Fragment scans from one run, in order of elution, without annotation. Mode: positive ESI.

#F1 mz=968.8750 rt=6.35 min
4 to 15%: [283.2696	369.2145	491.3758	494.4042	637.4607	640.5147	655.4624	668.4866	685.4109	686.4728	688.4709	689.4753	689.5013	966.7134]
15 to 50%: [353.2314	637.4893	638.4780	673.4940	688.5155	728.5294]
over 50%: [671.4796	687.4841]

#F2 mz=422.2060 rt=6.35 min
4 to 15%: [121.0994	133.1024	161.1335	191.1787	201.0189	203.1811	204.8410	217.1236	227.0337	231.2144	257.1476	261.2298	300.2817	324.9570	333.1860	335.1696	336.0930	349.1502	367.1711	407.3566]
15 to 50%: [310.1004]
over 50%: [366.1585]

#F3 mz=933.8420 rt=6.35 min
15 to 50%: [120.0835	146.1051	475.3180	530.2346	553.4501	597.4753	619.8777	621.4894	627.6212	639.4732	640.2904	653.4828	654.4744	663.4938	727.6353	740.0626	801.6359	805.5696	915.6586]
over 50%: [586.1985	637.4731	638.4780]

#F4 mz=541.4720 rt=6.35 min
4 to 15%: [215.1309	215.1791	243.2141	279.1188	309.0967	315.1208	375.2087	406.3589	500.3701	525.4504]
15 to 50%: [172.9925	283.2447	335.1709	432.2698	488.3419	521.4074	522.5082	523.4113	523.4506]
over 50%: [262.2487	431.2719	487.3311]

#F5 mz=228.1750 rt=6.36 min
4 to 15%: [77.9518	143.9611	144.9534	145.9330	156.9836	158.9002]
15 to 50%: [71.0870	91.0530	99.9687	100.9662	100.9754	101.9588	145.9527	150.0623	188.0282	199.1432	201.0349	212.0797	228.1721]
over 50%: [100.9539	148.0864	190.0354]

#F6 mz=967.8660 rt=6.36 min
4 to 15%: [352.2173	352.2291	354.2397	371.2357	637.4807	949.6933]
15 to 50%: [294.2090	353.2279	502.3237	637.4528	672.4860	687.4778	688.4752	838.6506	965.7053]
over 50%: [671.4869	951.4575]

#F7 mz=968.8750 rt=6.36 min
4 to 15%: [553.2549	568.0305	674.5118	685.4460]
15 to 50%: [126.1324	184.0742	223.1297	353.2244	551.3943	597.2027	613.2059	639.4819	641.4944	672.5457	673.5075	687.5208	688.4856	696.2177	839.5236]
over 50%: [637.4763	671.4866	687.4784]

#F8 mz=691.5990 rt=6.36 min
4 to 15%: [81.0715	125.0039	186.0796	202.9960	261.1775	262.2409	277.2136	299.1573	323.1624	333.1722	335.1631	347.1611	502.3176	575.5056	593.5289	614.4263	634.3926]
15 to 50%: [184.0643	184.0731	352.2517	674.4630]
over 50%: [549.4727]

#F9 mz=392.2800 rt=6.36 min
4 to 15%: [123.1175	331.2569]
15 to 50%: [86.0999	97.0309	120.0161	121.0996	184.0785	252.8781	263.8651	266.9932	269.0711	279.2407	295.2367	309.1460	311.1329	333.1354	352.1590	353.1490	354.1804]
over 50%: [184.0685	351.1602	353.1805]

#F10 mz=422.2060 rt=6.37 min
4 to 15%: [121.1026	131.0843	133.0954	155.9881	160.9908	161.1299	243.0723	257.2240	275.2350	293.0933	303.2542	321.1400	367.1609	387.3234	392.2701	407.3661]
15 to 50%: [123.1154	149.0919	171.0013	310.0948	422.2044]
over 50%: [366.1593]

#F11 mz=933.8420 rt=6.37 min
15 to 50%: [242.0121	492.9905	503.3546	599.5015	635.4474	731.4350	799.4072	865.6937]
over 50%: [184.0738	290.1498	293.2193	379.8389	464.7281	485.3362	491.3788	494.0255	535.2043	637.4745	638.4855	657.6811	745.4749	913.2775]

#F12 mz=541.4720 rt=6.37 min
4 to 15%: [102.0907	135.1216	187.1564	231.2082	253.1984	262.2437	263.2557	265.0744	295.1328	311.0998	311.1549	442.0972	488.3548	522.5200	523.4452]
15 to 50%: [164.1135	375.2075	431.2443	432.2746	488.3278]
over 50%: [431.2756	487.3343]

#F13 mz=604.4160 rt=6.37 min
up to 4%: [122.0640	163.0755	184.0700	266.2566	439.3156	566.2748]
4 to 15%: [87.0417	87.0494	165.0925	178.1248	208.1027	264.1652	322.2741	459.2608	495.2592	551.3312	565.3766]
15 to 50%: [121.0634	207.1008	263.1622]
over 50%: [177.1273]

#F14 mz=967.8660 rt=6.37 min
15 to 50%: [309.0968	353.2136	353.2313	448.2433	529.3903	548.2546	601.6715	638.4547	671.4270	672.4716	688.4774	840.5167	867.6248	923.7191	937.4480	950.0983	950.6996]
over 50%: [333.1408	671.4615	671.4963	673.4908	687.4884]

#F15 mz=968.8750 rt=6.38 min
4 to 15%: [236.7907	358.1358	502.3329	534.4258	879.6394]
15 to 50%: [93.0714	354.2565	516.4452	600.6617	637.4706	637.6616	638.4782	639.4893	657.5063	673.4622	687.4695	687.5034	688.4689	689.2287]
over 50%: [353.2269	671.4837	672.4883]

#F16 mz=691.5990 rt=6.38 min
15 to 50%: [93.0676	134.0998	135.1261	282.1337	395.1687	493.3599	512.1931	548.4667	550.5081	552.3342	579.8080	608.3943	631.5131	633.5025	636.4736	647.4475	659.5248	671.5585]
over 50%: [335.1615	549.4683	550.4654	550.4892]

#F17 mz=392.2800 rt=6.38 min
15 to 50%: [83.0821	123.1135	179.1457	185.0086	197.1324	233.0466	243.2060	254.8727	255.0748	269.1071	279.1011	287.0758	306.1384	313.1791	333.1486	353.1895	373.1609]
over 50%: [184.0694	297.2586	310.9707	351.1574	353.1743]

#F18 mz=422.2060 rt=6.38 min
15 to 50%: [127.1082	167.0604	177.0288	177.1670	184.0682	185.0752	205.1894	275.2380	293.0296	307.0795	321.9353	333.1692	344.1219	349.1344	349.1573	364.3303	367.1570	376.2162	383.1913	383.9322	407.3679]
over 50%: [366.1512]

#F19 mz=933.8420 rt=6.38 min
15 to 50%: [331.0223	444.1527	464.3423	509.2204	549.3346	621.4903	638.4843	653.4860	654.4806	672.8489	681.3210	815.4885	838.2780	847.2961	901.4872]
over 50%: [184.0727	241.1611	576.3246	637.4571	645.5073	653.4670	916.7006]

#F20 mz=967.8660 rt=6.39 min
4 to 15%: [228.1328	672.4963	840.4871]
15 to 50%: [245.2167	291.1904	353.2218	353.2393	449.1012	571.1856	637.4788	671.5132	673.4891	687.4748	967.8613]
over 50%: [671.4806]

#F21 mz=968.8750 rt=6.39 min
15 to 50%: [238.9975	319.2286	491.3863	503.3250	534.4283	547.4194	573.5013	618.0905	637.4760	639.5024	661.3625	666.1569	673.5019	687.4763	688.4732	715.4576	828.5776	874.5768	949.7087]
over 50%: [353.2328	671.4828	672.4947]

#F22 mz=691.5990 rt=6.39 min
15 to 50%: [89.0585	105.0692	184.0754	184.1177	233.1305	269.2725	293.2063	317.1270	334.1239	355.1903	363.2285	384.3850	397.3481	411.3273	503.3209	506.8320	547.4802	630.4166	675.5711]
over 50%: [255.0731	549.4738	550.4856]

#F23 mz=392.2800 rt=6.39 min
15 to 50%: [107.0874	124.9943	145.0995	161.1310	166.9830	173.1362	185.0800	204.9959	233.0244	254.8670	258.1319	263.2289	279.1122	307.1520	311.1573	321.2507	326.9114	351.1505	351.1644	354.1740]
over 50%: [184.0733	353.1660]

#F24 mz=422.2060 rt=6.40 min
15 to 50%: [117.0762	147.1145	189.1637	201.1548	275.2328	287.2714	301.1907	311.1022	311.2770	339.1593	342.3082	383.1312	383.2096	407.3637]
over 50%: [133.0959	245.1982	311.3858	333.1442	335.1310	362.2573	365.1946	366.1707]

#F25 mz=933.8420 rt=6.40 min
15 to 50%: [136.1183	209.1339	251.1017	297.1959	318.2474	386.0616	454.6611	477.1799	524.6633	636.4774	637.5474	638.4764	648.3041	652.4791	653.8044	859.6263]
over 50%: [637.4733	637.4973	653.4773	893.2643	915.3632	928.4879]

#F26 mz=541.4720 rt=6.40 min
4 to 15%: [123.1147	145.1002	163.1454	235.1259	246.8577	262.2296	265.0629	276.2152	279.2241	292.3098	295.1392	388.1611	504.5100	522.5138	525.4623	525.4978]
15 to 50%: [262.2490	309.1095	432.2710	488.3345]
over 50%: [431.2688	487.3378]

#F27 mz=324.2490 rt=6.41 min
4 to 15%: [85.0682	115.9631	119.0864	123.1152	133.1004	200.8578	203.8544	204.8544	214.8911	242.8862	245.8811	283.2171	306.2689]
15 to 50%: [202.8575	241.8855	245.2263	263.2401	306.2861]
over 50%: [213.8894	215.8867	243.8843	307.2624]

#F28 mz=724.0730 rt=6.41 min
4 to 15%: [86.0967	157.9879	163.0417	181.0200	191.1636	333.1393	335.1627	335.1786	352.1824	354.1798	419.2153	426.2234	426.2416	471.3424	503.3103	598.4782	667.4439	685.4395	686.4410]
15 to 50%: [353.1707	502.3310]
over 50%: [184.0727]

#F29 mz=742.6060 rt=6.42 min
up to 4%: [600.5073	601.4650]
4 to 15%: [184.0764	575.5053	599.5057	603.5255]
15 to 50%: [602.5224	621.4870]
over 50%: [601.5181]

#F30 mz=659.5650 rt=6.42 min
15 to 50%: [114.9853	133.0898	163.0304	229.0388	229.0716	259.0497	336.1447	337.2604	355.2874	358.1867	373.1538	377.2473	383.7055	391.2505	453.7963	495.2495	551.3193	551.3485	607.3953	619.4834	640.2855]
over 50%: [599.4902]

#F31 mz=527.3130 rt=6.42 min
up to 4%: [229.0329	523.2134]
4 to 15%: [89.0641	138.9950	157.1025	160.9747	219.1680	228.0358	269.1472	309.1118	317.1554	330.1773	341.2422	384.1777	405.1078	421.2414	429.1356	437.3447	453.2298	457.2627	485.3447]
over 50%: [527.3134]

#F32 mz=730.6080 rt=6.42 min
up to 4%: [87.0950	90.0654	177.1184	185.0789	264.2462	280.2446	313.2906	349.2439	441.3672	535.0522	589.5074	590.5360	591.4905	670.3969	699.4119	730.6189]
4 to 15%: [86.0967	125.0004	281.1024	575.4891	575.5130]
over 50%: [184.0728]

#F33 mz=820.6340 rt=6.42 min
up to 4%: [143.0839	151.1110	335.1609	477.1679	636.4563	642.6244]
4 to 15%: [184.0737	220.0359	278.2236	599.4924	638.5290	639.5363	761.6732]
15 to 50%: [638.4826	640.4992	761.4375	762.4727	764.4894]
over 50%: [637.4752	639.4977	761.4719	763.4899]

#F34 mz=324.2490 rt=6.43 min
4 to 15%: [77.0414	105.0577	199.8904	214.8931	216.8779	216.8936	225.0332	235.8932	241.8964	283.0532]
15 to 50%: [174.8600	202.8616	217.8826	245.8796	283.2233	306.2714	324.2450]
over 50%: [200.8565	213.8900	215.8883	241.8818	243.8861]

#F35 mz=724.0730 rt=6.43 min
4 to 15%: [124.9998	185.0081	215.0930	331.1398	337.1729	351.1747	352.1678	354.1828	419.2234	426.2426	503.3347	504.3250	586.4839	597.4824	599.4997	651.4169	667.4600]
15 to 50%: [335.1615	353.1755	502.3266	685.4321]
over 50%: [184.0729]

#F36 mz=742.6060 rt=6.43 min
up to 4%: [265.2499	307.2763	599.5067	600.5099]
4 to 15%: [575.5047	603.5311]
15 to 50%: [602.5238	621.4833]
over 50%: [601.5184]

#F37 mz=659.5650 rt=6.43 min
15 to 50%: [261.2155	263.1311	275.2321	277.2034	279.1528	308.2688	363.2143	375.2627	377.2566	419.2480	495.2619	495.2812	537.1833	546.6276	551.3235	574.2550	583.4881	602.5185	603.6555	649.0656]
over 50%: [335.2605	337.2654]

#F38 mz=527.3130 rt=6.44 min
15 to 50%: [107.0838	117.0637	133.0992	227.0972	262.2365	285.1810	286.0958	289.0881	293.2205	307.1204	311.0881	311.2498	315.1864	387.1730	431.4494	473.3642	474.3242	481.3590	486.3634	487.0247	487.2380]
over 50%: [508.3029]

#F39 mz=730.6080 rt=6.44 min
up to 4%: [86.0935	214.1420	337.2675	339.2809	351.1518	351.2552	390.1954	399.4248	448.2747	453.1674	591.4961	631.5229]
4 to 15%: [124.9998	185.0783	265.2545	309.0891	575.4996	576.4985	589.4859	590.5046	712.4879]
over 50%: [184.0719]

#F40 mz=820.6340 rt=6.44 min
4 to 15%: [86.0972	161.0875	184.0693	357.4153	411.2361	502.3275	509.3796	519.4046	541.3911	599.4982	637.6105	638.4984	761.4947	785.4980]
15 to 50%: [638.4681	640.4958	762.4644	764.4850]
over 50%: [637.4775	639.4904	761.4554	763.4805]

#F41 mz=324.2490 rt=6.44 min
4 to 15%: [88.0250	167.0907	172.8624	197.8928	201.8579	217.8825	242.8855	244.8825	263.2400	282.2188	284.3000	286.1073	286.2880]
15 to 50%: [199.8967	200.8597	202.8576	218.8681	241.8816	245.8792]
over 50%: [213.8870	215.8894	243.8826]

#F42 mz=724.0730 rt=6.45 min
4 to 15%: [86.0944	86.1020	124.9969	185.0726	333.1576	335.1614	351.1504	352.1555	352.1819	409.2021	426.2396	502.3219	502.3443	503.3368	539.3184	667.4388	668.4512	686.4451]
15 to 50%: [353.1793	354.1754	685.4373]
over 50%: [184.0721]

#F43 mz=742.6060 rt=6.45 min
up to 4%: [109.1048	134.0092	173.1033	184.0741	576.5044	600.4969	621.4465	621.5306]
4 to 15%: [599.5019	603.5233]
15 to 50%: [621.4853]
over 50%: [601.5182	602.5194]

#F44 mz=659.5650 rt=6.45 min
15 to 50%: [157.0631	184.0694	295.1303	299.2730	322.2433	326.1419	333.1624	335.2585	337.2649	338.2792	340.2886	375.2535	417.3038	427.3077	495.2721	509.2381	519.4327	607.4003]
over 50%: [209.0436	551.2880	551.3310	641.4816]

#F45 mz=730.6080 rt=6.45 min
up to 4%: [99.0507	125.0037	125.0596	133.0973	177.1248	186.0776	281.2383	313.2761	354.1815	475.3516	589.5105	644.1810]
4 to 15%: [86.0957	185.0778	334.1320	334.1544	489.3453	575.4838	575.5087	576.5062	671.4977]
over 50%: [184.0723]

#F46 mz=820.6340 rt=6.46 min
4 to 15%: [184.0695	220.0375	228.1318	258.1883	262.2496	515.1843	517.4214	523.3514	597.4991	635.3902	636.4769	638.5107	761.4089	763.4398]
15 to 50%: [638.4800	640.5059	762.4755	764.4824]
over 50%: [637.4784	639.4971	761.4604	763.4869]

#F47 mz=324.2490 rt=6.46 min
4 to 15%: [98.9600	115.9633	123.0828	172.8581	202.8633	204.8569	215.8670	216.8934	217.8871	239.9957	244.8723	244.8904	245.0453	245.8598	282.2841]
15 to 50%: [193.0663	200.8592	245.8791]
over 50%: [213.8881	215.8876	241.8852	243.8841]

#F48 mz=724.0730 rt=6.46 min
4 to 15%: [86.0967	124.9984	158.9932	185.0786	225.0702	283.2623	284.0898	315.0877	321.2445	335.1717	387.2013	503.3230	547.4580	561.4528	620.5236	667.4423	669.4561	685.4332	686.4252]
15 to 50%: [353.1762	502.3263]
over 50%: [184.0724]

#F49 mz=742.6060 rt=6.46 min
up to 4%: [134.0089	159.1355	306.2759	461.3288	575.4803	575.5050]
4 to 15%: [603.5206]
15 to 50%: [602.5226	621.4838]
over 50%: [601.5193]

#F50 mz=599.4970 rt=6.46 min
15 to 50%: [135.1167	147.1214	161.1245	236.2100	242.2999	245.2250	263.2397	429.3741	457.4023	479.3941	545.4716]
over 50%: [81.0678	149.1317	158.1069	167.1407	265.2470	315.3009	317.1983	527.4908	528.4819	545.5128	546.5021]

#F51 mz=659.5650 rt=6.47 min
15 to 50%: [321.2532	337.2712	339.2884	350.2020	351.1963	369.1902	369.2343	405.6626	491.3625	495.2586	497.2706	607.3935	657.5162]
over 50%: [236.2016	551.3322]

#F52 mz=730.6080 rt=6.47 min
up to 4%: [155.0789	177.1106	232.0808	327.1535	333.1551	369.3102	451.2837	528.3231	589.4623	601.5289	715.5234]
4 to 15%: [86.0961	125.0003	133.0832	185.0756	193.0467	433.3218	475.2797	547.3421	575.4969	589.5192]
over 50%: [184.0727]

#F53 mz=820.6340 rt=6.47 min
4 to 15%: [275.1895	278.2249	504.3437	518.3066	521.2642	576.5030	600.5317	614.5012	762.4515	762.4893	764.4519	803.6197	820.6318]
15 to 50%: [638.4827	640.4869	643.5127	761.4346	764.4983]
over 50%: [637.4789	639.4939	761.4727	763.4854]

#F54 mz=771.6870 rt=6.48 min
up to 4%: [158.1310	236.2473	381.3197	758.6283]
4 to 15%: [81.0688	86.0963	121.1076	123.1196	124.9964	153.1292	373.3448	489.3528	491.3585	543.4525	600.5098	601.5010	601.5309	602.5267	674.5548]
15 to 50%: [599.4998	756.5603]
over 50%: [184.0733]

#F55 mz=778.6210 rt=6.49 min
up to 4%: [719.4427	719.4760]
4 to 15%: [86.0966	124.9996	595.4694]
over 50%: [184.0733]

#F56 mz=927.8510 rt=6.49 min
15 to 50%: [135.1196	159.1100	261.1936	273.0714	317.2153	337.2201	339.2945	414.2336	549.2257	572.4416	573.4762	599.5065	613.4960	631.4970	631.5300	633.4865	638.1537	670.4725	825.5883]
over 50%: [175.1092	615.4780	653.4324]

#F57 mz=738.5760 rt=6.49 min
up to 4%: [103.0391	136.1227	163.1101	264.2413	335.1533	352.1848	353.1596	353.1802	426.2340	457.3674	459.2916	482.3843	575.5113	695.4482	695.4855]
4 to 15%: [87.0981	262.2224	600.5065]
15 to 50%: [598.4902	599.5014	601.5183]
over 50%: [597.4877]

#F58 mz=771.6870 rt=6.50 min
4 to 15%: [221.0915	261.2061	338.2563	434.3385	465.3546	477.3575	484.3609	489.3578	490.3473	597.5120	600.5015	601.4956	601.5220	602.5217	618.5123	754.5870	756.5318]
15 to 50%: [491.3713	599.5009	753.5956	756.5620]
over 50%: [184.0726]

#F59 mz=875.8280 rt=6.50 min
15 to 50%: [275.2398	296.2321	307.2444	318.1038	504.3468	518.3986	521.4525	539.4637	562.4610	581.4553	585.4698	594.4536	595.4147	601.5027	777.5814]
over 50%: [184.0758	301.2167	523.3748	595.4561	595.4775	596.4744	777.6079]

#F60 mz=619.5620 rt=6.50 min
15 to 50%: [81.0717	121.1070	125.1352	127.1122	149.1295	161.1305	265.2538	298.2805	340.3020	341.3009	342.1813	375.0498	411.3651	429.0855	545.4916	601.5061]
over 50%: [95.0841	127.1040	271.1720	527.4843	546.4884	601.5390]

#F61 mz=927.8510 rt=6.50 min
15 to 50%: [165.1270	189.1670	273.1838	330.1875	353.2696	467.7568	506.3542	597.4490	599.5070	600.4998	615.4785	670.6123	673.4961	688.4271	780.3011	909.6807	909.7219	911.7324	924.5142]
over 50%: [109.1021	647.4769	670.5027]

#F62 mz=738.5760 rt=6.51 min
up to 4%: [81.0678	131.0870	133.0872	197.1271	337.2770	384.2837	467.3621	501.2526	571.2476	600.4932	600.5193	613.4621	614.4781	677.3378]
4 to 15%: [184.0704	545.4304	599.5228	601.5157	738.5739]
15 to 50%: [598.4888	599.4970]
over 50%: [597.4858]

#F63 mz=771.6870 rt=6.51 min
up to 4%: [121.1020	184.1354	261.2228	490.3586	525.4593	619.4484	753.6021]
4 to 15%: [86.0962	125.0001	301.1831	351.2140	477.3501	491.3618	531.4063	586.4847	600.4965	601.5112	602.5206	645.4994]
15 to 50%: [599.5040	756.5552]
over 50%: [184.0710]

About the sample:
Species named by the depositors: Lecanicillium psalliotae
Acquired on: Xevo TQ MS
Sample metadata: strain: H35
Data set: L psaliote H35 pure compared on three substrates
